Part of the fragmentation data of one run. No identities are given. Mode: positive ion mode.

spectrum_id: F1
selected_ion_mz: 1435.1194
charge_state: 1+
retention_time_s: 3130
mz: [889.7313, 706.6910, 729.7845, 729.1723, 720.6956, 730.7625, 912.8433, 743.7048, 704.8378, 711.8037, 731.7397, 707.3253, 888.0470, 830.7090]
rel_int: [100, 78, 57, 10, 9, 4, 3, 3, 3, 2, 2, 2, 2, 2]

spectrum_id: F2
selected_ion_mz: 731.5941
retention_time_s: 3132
mz: [184.0034, 185.0174, 713.7138, 186.0251, 712.7446]
rel_int: [100, 28, 13, 8, 2]

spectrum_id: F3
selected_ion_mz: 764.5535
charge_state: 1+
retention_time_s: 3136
mz: [184.0180, 623.6147, 526.4230, 706.6453, 579.6503, 478.4133]
rel_int: [100, 82, 12, 11, 6, 3]

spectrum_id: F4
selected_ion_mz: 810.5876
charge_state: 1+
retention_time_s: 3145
mz: [184.0731, 185.0766, 186.0774, 124.9997]
rel_int: [100, 22, 13, 4]

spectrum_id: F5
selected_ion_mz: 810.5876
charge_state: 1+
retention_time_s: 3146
mz: [184.0246, 184.9885, 185.9975, 611.7289]
rel_int: [100, 27, 13, 2]

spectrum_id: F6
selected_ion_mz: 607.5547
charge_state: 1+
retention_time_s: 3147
mz: [266.2831, 265.2835, 267.2647, 322.3521, 268.2701, 321.3642, 532.6740, 248.2650, 247.2453, 533.7530, 249.2965, 151.1113, 149.0972, 137.0480, 135.0414, 250.2673, 163.0911, 550.7403, 324.3796, 179.2011, 138.0623, 150.1564, 531.7473, 136.0360, 303.3269, 166.1797, 177.2268, 269.2589, 164.1563, 181.1947, 178.1867, 237.2906, 191.1947, 167.1609, 193.1633, 139.1693]
rel_int: [100, 94, 54, 45, 42, 37, 35, 23, 22, 14, 13, 12, 10, 10, 9, 9, 7, 6, 6, 6, 6, 5, 5, 5, 5, 4, 4, 4, 3, 3, 3, 3, 3, 2, 2, 2]

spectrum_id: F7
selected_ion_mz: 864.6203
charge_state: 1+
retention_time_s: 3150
mz: [679.7609, 806.7838, 733.7523, 732.8651, 805.7477, 651.7075, 804.7773, 502.4700, 681.6394, 184.1123, 766.8101]
rel_int: [100, 76, 41, 10, 10, 4, 4, 3, 3, 2, 2]

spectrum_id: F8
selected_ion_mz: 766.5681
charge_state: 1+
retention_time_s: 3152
mz: [184.0766, 185.0251, 625.6909, 525.4620, 707.6524, 624.7236, 186.0138, 524.4714, 526.4885]
rel_int: [100, 19, 17, 8, 5, 5, 5, 4, 3]

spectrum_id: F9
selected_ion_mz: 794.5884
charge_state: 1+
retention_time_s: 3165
mz: [184.0128, 526.4445, 762.7366, 609.6965, 527.4356, 607.8287, 478.5259, 608.8094, 184.9733, 653.6826, 479.5576, 186.0742, 734.7040, 528.5782, 361.3369]
rel_int: [100, 37, 23, 19, 15, 11, 11, 8, 8, 5, 3, 3, 3, 3, 2]

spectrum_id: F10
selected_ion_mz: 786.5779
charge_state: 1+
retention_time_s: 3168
mz: [184.0732, 185.0768, 186.0776, 645.4855, 187.0810, 124.9998, 623.5032, 164.0083, 120.9661]
rel_int: [100, 34, 31, 12, 6, 5, 4, 4, 3]

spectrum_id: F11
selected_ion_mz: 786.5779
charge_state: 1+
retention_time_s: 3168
mz: [184.0204, 743.5930, 185.0251, 645.6121, 186.0070, 727.5919, 187.0142, 663.6733]
rel_int: [100, 40, 36, 34, 25, 5, 4, 3]

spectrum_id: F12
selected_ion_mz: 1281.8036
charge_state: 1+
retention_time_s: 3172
mz: [1264.0162, 1078.9752, 574.2737, 1061.0721, 898.8247, 557.4321, 424.4227, 957.7444, 1120.1951, 916.8393, 766.5440, 970.4929, 795.9266, 736.7750, 1119.3505, 1152.6327]
rel_int: [100, 65, 62, 62, 57, 35, 34, 31, 20, 19, 17, 15, 15, 10, 9, 5]

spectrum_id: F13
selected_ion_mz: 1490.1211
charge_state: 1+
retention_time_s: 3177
mz: [758.7529, 732.7281, 759.7304, 733.7117, 772.7665, 746.7956, 773.7521, 747.8467, 1432.3075, 942.7905, 941.8425, 915.7964, 916.8601, 1431.3245]
rel_int: [100, 90, 77, 65, 14, 12, 10, 8, 7, 6, 5, 5, 4, 2]

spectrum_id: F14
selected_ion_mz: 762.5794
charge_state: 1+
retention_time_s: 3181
mz: [184.0731, 185.0767, 186.0775, 187.0809, 124.9996]
rel_int: [100, 39, 37, 8, 4]

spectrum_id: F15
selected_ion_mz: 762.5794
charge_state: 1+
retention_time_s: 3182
mz: [184.0490, 185.0172, 186.0354, 187.0691]
rel_int: [100, 44, 41, 8]

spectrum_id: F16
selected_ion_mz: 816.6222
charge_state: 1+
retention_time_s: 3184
mz: [631.7068, 183.9947, 718.6329, 675.7037, 758.7267, 630.8568, 629.6223, 552.5475, 798.8594, 605.7773]
rel_int: [100, 22, 21, 9, 9, 9, 6, 3, 2, 2]

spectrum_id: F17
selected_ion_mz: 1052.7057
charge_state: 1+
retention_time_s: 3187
mz: [1034.9886, 548.6170, 872.8565, 566.6988, 710.6831, 890.8518, 264.2883, 1034.3793, 728.8098, 890.1375, 530.6750, 518.7455]
rel_int: [100, 72, 21, 15, 13, 11, 8, 7, 6, 4, 3, 2]

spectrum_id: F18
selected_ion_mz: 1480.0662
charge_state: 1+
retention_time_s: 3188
mz: [722.6782, 882.7531, 760.7986, 759.7555, 906.7328, 721.6993, 723.7474, 720.7756, 761.8624, 774.8085, 758.6348, 1121.4523, 775.8730, 1422.2362, 773.7578, 763.0028, 736.6139, 690.7145, 308.1890, 946.2021, 947.5938, 772.7576, 735.7294, 904.8079, 944.0531, 764.7474, 720.1195, 1462.8860, 468.3439, 942.7462, 575.6171]
rel_int: [100, 91, 79, 79, 78, 56, 56, 31, 28, 27, 20, 15, 14, 13, 12, 12, 9, 8, 8, 8, 7, 7, 7, 5, 5, 5, 4, 4, 3, 2, 2]

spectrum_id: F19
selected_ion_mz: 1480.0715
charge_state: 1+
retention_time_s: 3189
mz: [759.7544, 721.7372, 760.7505, 720.7404, 758.7719, 722.7835, 773.8157, 735.7446, 772.8708, 1421.3987, 774.8541, 904.8403, 736.6947, 942.8967, 845.0188, 943.8821, 734.8782]
rel_int: [100, 82, 59, 57, 57, 49, 14, 9, 8, 8, 8, 7, 4, 4, 2, 2, 2]

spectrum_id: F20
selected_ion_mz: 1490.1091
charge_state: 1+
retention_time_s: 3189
mz: [758.6904, 732.6831, 772.7306, 746.7046, 941.7943, 1431.2943, 915.7566, 759.4365, 733.3557]
rel_int: [100, 89, 14, 12, 6, 6, 5, 3, 2]

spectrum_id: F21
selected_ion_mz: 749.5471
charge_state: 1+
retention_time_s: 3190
mz: [388.2956, 389.3014, 731.6571, 362.3095, 361.3166, 184.0096, 608.6060]
rel_int: [100, 86, 23, 22, 20, 6, 3]

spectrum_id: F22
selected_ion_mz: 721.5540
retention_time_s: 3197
mz: [184.0091, 597.5657, 185.0027]
rel_int: [100, 29, 11]

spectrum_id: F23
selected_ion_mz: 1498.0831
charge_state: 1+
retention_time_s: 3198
mz: [758.7649, 759.7753, 741.8165, 740.7302, 965.8324, 773.8336, 782.8420, 772.7650, 755.8318, 754.8246, 942.8468, 1440.4562, 717.7734, 923.9316, 942.0463, 924.9680, 500.5482, 780.8016, 883.0219, 699.8667, 742.6656, 1217.8610, 747.1096]
rel_int: [100, 97, 84, 81, 34, 23, 19, 18, 18, 15, 9, 8, 7, 5, 4, 4, 3, 3, 3, 2, 2, 2, 2]

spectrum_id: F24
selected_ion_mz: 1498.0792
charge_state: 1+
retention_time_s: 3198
mz: [740.6708, 758.6910, 772.7706, 754.8680, 941.8143, 923.8491, 1439.3558, 680.6330, 754.2313]
rel_int: [100, 94, 17, 7, 6, 6, 4, 3, 3]

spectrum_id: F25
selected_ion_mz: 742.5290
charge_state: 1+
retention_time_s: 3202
mz: [184.0730, 601.5104, 146.9815, 185.0770, 537.4886, 559.4691, 314.2778, 313.2721, 315.2801, 124.9996, 644.5626, 95.0857]
rel_int: [100, 14, 13, 8, 6, 6, 6, 5, 4, 3, 3, 2]

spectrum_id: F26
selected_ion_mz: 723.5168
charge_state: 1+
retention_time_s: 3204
mz: [184.0730, 185.0767, 186.0774, 146.9816, 360.2614, 359.2559, 577.5142, 266.2846, 267.2860, 124.9997, 599.4916, 187.0813, 93.0693, 364.2643, 365.2547]
rel_int: [100, 33, 24, 9, 5, 4, 3, 3, 3, 3, 3, 3, 2, 2, 2]

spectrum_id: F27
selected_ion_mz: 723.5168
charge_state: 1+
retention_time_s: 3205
mz: [364.3684, 365.3317, 184.0376, 359.3306, 360.3592, 705.6825, 598.6555, 185.0349, 186.0775, 599.6682, 704.6786, 362.3516, 267.3179]
rel_int: [100, 67, 33, 26, 24, 22, 12, 10, 6, 6, 5, 5, 3]

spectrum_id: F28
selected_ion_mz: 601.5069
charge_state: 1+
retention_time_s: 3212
mz: [314.3106, 313.3269, 315.3238, 270.2662, 269.2260, 204.1690, 203.1556, 271.2912]
rel_int: [100, 60, 47, 6, 3, 3, 3, 3]

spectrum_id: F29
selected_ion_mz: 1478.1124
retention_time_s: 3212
mz: [758.7465, 720.7291, 772.7759, 734.7679, 941.8123, 1419.2638, 903.7490, 721.3444]
rel_int: [100, 90, 14, 13, 6, 5, 5, 2]

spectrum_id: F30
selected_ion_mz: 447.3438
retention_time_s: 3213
mz: [289.0950, 141.0224, 307.1721, 85.0488, 99.0581, 148.9298, 431.0414, 429.4225]
rel_int: [100, 84, 39, 25, 20, 7, 5, 2]

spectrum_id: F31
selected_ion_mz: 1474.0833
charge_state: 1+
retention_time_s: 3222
mz: [784.7442, 690.6669, 798.8578, 1415.3345, 704.7858, 967.8655, 783.8276, 691.5227, 873.8438, 758.7510, 869.7856, 716.7368]
rel_int: [100, 72, 21, 9, 8, 8, 5, 3, 3, 3, 2, 2]

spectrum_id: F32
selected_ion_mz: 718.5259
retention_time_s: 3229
mz: [577.6531, 576.6861, 575.6815, 184.0666]
rel_int: [100, 29, 11, 10]

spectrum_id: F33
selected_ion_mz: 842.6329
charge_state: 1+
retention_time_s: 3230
mz: [657.7275, 656.8203, 184.0243, 655.7512, 784.7399, 782.7198, 502.5089, 572.5991, 701.7351]
rel_int: [100, 16, 12, 11, 10, 6, 4, 4, 3]

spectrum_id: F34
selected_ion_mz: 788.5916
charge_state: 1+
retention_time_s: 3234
mz: [184.0730, 185.0766, 186.0774, 647.5002, 187.0807, 164.0081, 124.9996, 625.5178, 120.9659]
rel_int: [100, 33, 30, 11, 5, 5, 4, 3, 3]

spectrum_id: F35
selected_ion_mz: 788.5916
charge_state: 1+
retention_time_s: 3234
mz: [184.0140, 647.6185, 745.5531, 184.9872, 185.9827, 186.9912, 665.6219]
rel_int: [100, 47, 45, 34, 26, 4, 3]

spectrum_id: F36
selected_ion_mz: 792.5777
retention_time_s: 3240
mz: [184.0765, 651.6749, 185.0026, 650.7052, 551.4747, 607.7025, 550.4536, 606.7289, 552.4737, 186.0014]
rel_int: [100, 28, 15, 10, 10, 5, 5, 5, 2, 2]

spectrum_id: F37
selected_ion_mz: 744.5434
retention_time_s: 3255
mz: [603.6566, 184.0291, 602.6879, 601.6741, 185.0205]
rel_int: [100, 24, 18, 8, 2]

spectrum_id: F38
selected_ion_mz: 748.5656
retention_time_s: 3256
mz: [184.0495, 364.3163, 390.3437, 388.3593, 385.3162, 185.0335, 624.6146, 730.6373, 361.3483, 359.3039, 186.0329, 362.3994, 607.6292, 623.6371]
rel_int: [100, 43, 42, 41, 25, 22, 19, 18, 11, 10, 8, 7, 3, 3]

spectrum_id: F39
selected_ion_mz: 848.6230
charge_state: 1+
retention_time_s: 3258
mz: [184.0325, 651.7310, 788.7067, 789.6264, 665.7245, 790.7634, 568.5521, 707.6315, 566.3162, 830.8666, 625.7965, 564.3565, 605.8182, 507.2771, 413.3906, 816.9110, 813.8368, 745.6634, 812.7433, 666.6578, 550.4561, 749.5983, 831.9653, 609.7469, 830.1166, 502.5366, 807.1016, 819.7963, 471.3320, 501.3857, 422.0853, 538.6156, 549.5864, 606.8102, 620.4034]
rel_int: [100, 85, 56, 52, 41, 31, 26, 22, 22, 15, 13, 10, 9, 8, 8, 5, 5, 4, 4, 4, 4, 3, 3, 3, 3, 3, 3, 2, 2, 2, 2, 2, 2, 2, 2]

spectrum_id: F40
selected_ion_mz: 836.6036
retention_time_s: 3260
mz: [183.9992, 651.6276, 184.9920, 186.0565, 283.3371, 255.2263]
rel_int: [100, 21, 21, 6, 4, 4]

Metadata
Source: Papio anubis
Acquired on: LTQ Orbitrap Velos (Thermo Scientific)
This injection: material: fetal cardiac tissue
Title: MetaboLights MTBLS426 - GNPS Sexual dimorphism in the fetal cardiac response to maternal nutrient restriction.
